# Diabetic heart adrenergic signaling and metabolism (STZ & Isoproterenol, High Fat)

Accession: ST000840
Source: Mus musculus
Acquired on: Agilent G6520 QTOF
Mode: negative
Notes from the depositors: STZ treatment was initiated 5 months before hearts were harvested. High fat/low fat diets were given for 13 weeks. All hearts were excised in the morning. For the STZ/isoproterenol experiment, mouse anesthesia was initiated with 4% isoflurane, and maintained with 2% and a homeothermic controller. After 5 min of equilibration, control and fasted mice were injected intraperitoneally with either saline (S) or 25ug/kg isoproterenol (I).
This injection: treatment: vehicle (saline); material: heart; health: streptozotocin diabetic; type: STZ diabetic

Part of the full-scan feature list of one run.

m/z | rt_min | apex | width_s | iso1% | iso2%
732.511 | 31.24 | 1.1e3 | 10 | - | -
770.501 | 31.26 | 1.3e3 | 80 | - | -
725.481 | 31.26 | 8.4e2 | 34 | - | -
812.503 | 31.28 | 3.0e3 | 91 | - | -
592.842 | 31.28 | 1.1e3 | 90 | - | -
745.463 | 31.29 | 1.2e3 | 25 | - | -
208.059 | 31.31 | 8.9e2 | 19 | - | -
779.493 | 31.31 | 8.1e2 | 23 | - | -
838.523 | 31.32 | 1.7e3 | 140 | - | -
247.038 | 31.34 | 9.9e2 | 9 | - | -
873.564 | 31.36 | 1.0e3 | 34 | - | -
177.031 | 31.36 | 8.3e2 | 50 | - | -
813.503 | 31.37 | 1.1e3 | 67 | - | -
778.521 | 31.37 | 8.5e2 | 14 | - | -
285.083 | 31.39 | 1.1e3 | 10 | - | -
804.449 | 31.41 | 1.5e3 | 65 | - | -
740.488 | 31.41 | 1.4e3 | 50 | - | -
777.486 | 31.41 | 9.5e2 | 12 | - | -
146.019 | 31.42 | 1.1e3 | 115 | - | -
256.223 | 31.47 | 9.9e2 | 15 | - | -
759.535 | 31.49 | 1.1e3 | 49 | - | -
479.158 | 31.49 | 8.1e2 | 22 | - | -
766.501 | 31.51 | 2.0e3 | 91 | 34 | -
309.205 | 31.51 | 9.7e2 | 10 | - | -
777.495 | 31.52 | 1.2e3 | 14 | - | -
831.462 | 31.52 | 9.7e2 | 57 | - | -
303.216 | 31.52 | 9.1e2 | 33 | - | -
762.486 | 31.52 | 8.7e2 | 16 | - | -
289.042 | 31.54 | 9.4e2 | 4 | - | -
247.037 | 31.56 | 9.6e2 | 11 | - | -
805.455 | 31.57 | 9.3e2 | 32 | - | -
391.272 | 31.59 | 9.1e2 | 23 | - | -
770.513 | 31.64 | 9.9e2 | 6 | - | -
257.912 | 31.64 | 8.3e2 | 17 | - | -
407.139 | 31.66 | 1.1e3 | 79 | - | -
758.537 | 31.67 | 2.0e3 | 120 | - | -
479.151 | 31.67 | 8.3e2 | 7 | - | -
823.536 | 31.71 | 9.2e2 | 48 | - | -
282.237 | 31.71 | 8.7e2 | 82 | - | -
715.482 | 31.72 | 3.0e3 | 52 | - | -
